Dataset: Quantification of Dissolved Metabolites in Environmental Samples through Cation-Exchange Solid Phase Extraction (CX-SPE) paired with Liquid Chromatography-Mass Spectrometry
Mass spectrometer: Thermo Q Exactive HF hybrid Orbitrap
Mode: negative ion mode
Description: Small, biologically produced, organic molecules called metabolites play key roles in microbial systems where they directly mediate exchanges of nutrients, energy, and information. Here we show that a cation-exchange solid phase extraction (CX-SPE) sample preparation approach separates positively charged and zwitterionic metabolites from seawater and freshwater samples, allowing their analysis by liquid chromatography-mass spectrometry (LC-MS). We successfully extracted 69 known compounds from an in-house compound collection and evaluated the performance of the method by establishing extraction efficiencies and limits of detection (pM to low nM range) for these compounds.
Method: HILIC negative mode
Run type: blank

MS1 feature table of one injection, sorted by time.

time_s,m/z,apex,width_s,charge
582,269.116,2.7e5,6,-
582,180.077,2.6e5,5,-
582,207.088,2.6e5,4,-
582,98.035,2.6e5,5,-
582,172.051,2.6e5,6,-
582,244.084,2.5e5,6,-
582,141.066,2.5e5,5,-
582,69.008,2.5e5,4,-
582,203.057,2.5e5,5,-
582,185.046,2.5e5,4,-
582,232.084,2.5e5,5,-
582,167.046,2.5e5,4,-
582,142.040,2.5e5,5,-
582,197.083,2.4e5,5,-
582,112.998,2.4e5,4,-
582,228.070,2.4e5,4,-
582,119.060,2.4e5,4,-
582,266.117,2.4e5,6,-
582,110.024,2.4e5,5,-
582,61.115,2.4e5,7,-
582,95.060,2.4e5,4,-
582,176.057,2.3e5,4,-
582,226.109,2.3e5,4,-
582,112.039,2.3e5,4,-
582,108.032,2.3e5,4,-
582,123.067,2.3e5,7,-
582,179.093,2.3e5,4,-
582,177.041,2.2e5,5,-
582,100.003,2.2e5,4,-
582,346.872,2.2e5,5,-
582,176.046,2.1e5,4,-
582,256.095,2.1e5,4,-
582,187.073,2.1e5,5,-
582,184.007,2.1e5,5,-
582,115.050,2.1e5,7,-
582,282.111,2.0e5,6,-
582,117.045,2.0e5,5,-
582,244.120,2.0e5,5,-
582,337.906,2.0e5,64,-
582,141.030,2.0e5,4,-
582,149.035,1.9e5,5,-
582,115.029,1.9e5,7,-
582,119.035,1.9e5,7,-
582,87.019,1.9e5,5,-
582,195.067,1.8e5,6,-
582,254.105,1.8e5,6,-
582,273.111,1.8e5,5,-
582,102.055,1.7e5,130,-
582,115.003,1.7e5,4,-
582,239.140,1.7e5,4,-
582,101.035,1.6e5,4,-
582,272.019,1.6e5,363,-
582,227.094,1.6e5,4,-
582,93.045,1.6e5,5,-
582,137.071,1.6e5,5,-
582,112.014,1.5e5,4,-
582,61.002,1.5e5,7,-
582,194.057,1.5e5,6,-
582,292.132,1.4e5,6,-
582,89.023,1.4e5,4,-
582,61.017,1.3e5,8,-
582,125.071,1.3e5,5,-
582,199.098,1.2e5,5,-
582,164.057,1.2e5,5,-
582,165.041,1.2e5,9,-
582,79.029,1.2e5,5,-
582,348.870,1.2e5,4,-
582,112.985,1.1e5,5,-
582,96.044,1.1e5,7,-
582,102.019,1.1e5,4,-
582,72.008,1.1e5,6,-
582,178.054,1.0e5,7,-
582,126.055,9.8e4,7,-
582,243.089,9.5e4,6,-
582,215.057,9.0e4,4,-
583,61.036,7.0e4,93,-
583,115.014,4.6e4,6,-
584,132.029,4.7e4,6,-
584,537.213,4.4e4,37,-
585,114.935,1.3e5,5,-
586,84.044,4.6e4,26,-
587,364.890,3.9e4,14,-
588,378.146,3.9e4,13,-
589,61.009,4.0e4,8,-
591,141.000,1.3e5,33,-
592,132.867,1.2e5,21,-
592,166.014,4.4e4,30,-
592,171.102,4.0e4,9,-
593,119.946,4.2e4,8,-
594,122.035,2.7e5,11,-
594,287.912,6.3e4,74,-
594,76.003,4.9e4,13,-
594,258.100,3.7e4,8,-
595,176.993,1.5e5,14,-
595,87.019,1.1e5,11,-
595,94.997,4.8e4,19,-
595,132.039,4.1e4,8,-
595,189.041,3.7e4,5,-
595,114.935,1.4e5,9,-
595,116.933,8.5e4,63,-
595,61.027,8.0e4,10,-
596,241.084,4.2e4,7,-
598,227.098,4.9e4,7,-
598,258.921,3.9e4,47,-
599,118.050,9.5e4,17,-
599,215.068,4.0e4,9,-
599,229.072,3.6e4,8,-
602,127.025,5.6e4,15,-
603,301.998,3.7e4,7,-
604,61.004,7.7e4,13,-
604,122.024,3.6e4,19,-
605,134.864,8.0e4,39,-
605,339.121,6.4e4,12,-
605,135.030,5.2e4,19,-
606,122.035,2.3e5,6,-
606,76.003,5.8e4,9,-
606,213.010,5.0e4,14,-
606,230.105,4.8e4,8,-
606,227.097,4.1e4,5,-
607,114.935,1.4e5,11,-
607,128.034,7.0e4,29,-
608,171.102,3.8e4,14,-
608,132.029,3.7e4,7,-
610,61.115,1.6e5,8,-
610,141.000,1.5e5,17,-
610,185.046,5.2e4,23,-
610,132.019,5.0e4,8,-
610,370.869,4.1e4,17,-
610,98.966,4.0e4,73,-
610,139.062,4.0e4,10,-
610,190.062,3.8e4,9,-
610,232.084,3.7e4,11,-
610,167.053,1.0e5,21,-
610,294.904,3.8e4,29,-
611,154.087,4.3e4,30,-
611,97.971,4.3e4,8,-
612,215.068,3.6e4,9,-
612,199.007,3.5e4,21,-
613,114.935,1.4e5,42,-
613,91.021,1.2e5,311,-
613,177.981,5.7e4,9,-
614,157.086,4.0e4,7,-
615,156.951,3.9e4,19,-
616,90.009,2.4e5,7,-
616,227.093,6.1e4,11,-
616,224.094,5.6e4,28,-
617,230.105,4.7e4,6,-
617,94.040,4.7e4,13,-
617,113.060,4.2e4,79,-
617,164.065,3.8e4,17,-
617,241.085,3.8e4,18,-
618,61.017,1.4e5,43,-
618,61.003,7.1e4,26,-
619,124.001,4.9e4,41,-
619,221.024,4.7e4,10,-
620,204.913,4.4e4,15,-
620,197.083,3.7e4,15,-
621,61.017,1.2e5,5,-
621,61.998,9.4e4,18,-
621,101.023,7.9e4,51,-
621,61.005,4.8e4,7,-
621,311.902,4.5e4,22,-
621,329.125,3.6e4,19,-
622,94.997,4.1e4,34,-
622,92.927,3.7e4,34,-
623,136.990,4.4e4,12,-
624,140.985,5.1e4,29,-
624,229.072,4.9e4,13,-
624,184.109,3.6e4,15,-
625,125.899,7.9e4,43,-
625,199.074,7.1e4,9,-
625,94.004,5.8e4,13,-
625,93.045,4.7e4,13,-
625,79.029,4.6e4,24,-
625,115.014,4.5e4,6,-
625,93.017,4.2e4,40,-
625,153.030,3.8e4,14,-
625,127.014,3.8e4,19,-
626,66.009,2.6e5,8,-
626,188.057,7.7e4,11,-
626,227.099,5.2e4,26,-
626,180.077,4.9e4,10,-
626,176.057,4.7e4,5,-
626,122.071,4.6e4,22,-
626,149.054,3.9e4,26,-
626,132.019,3.7e4,12,-
627,85.028,2.1e5,21,-
628,366.036,3.7e4,15,-
628,167.053,9.0e4,4,-
629,181.072,3.7e4,21,-
630,136.936,6.8e4,58,-
630,157.011,5.4e4,20,-
630,94.962,4.7e4,23,-
631,155.045,3.9e4,16,-
632,167.053,8.4e4,40,-
635,370.869,3.7e4,9,-
638,88.987,3.8e4,12,-
638,108.995,3.7e4,45,-
639,212.018,8.3e4,212,-
640,214.080,2.8e5,293,-
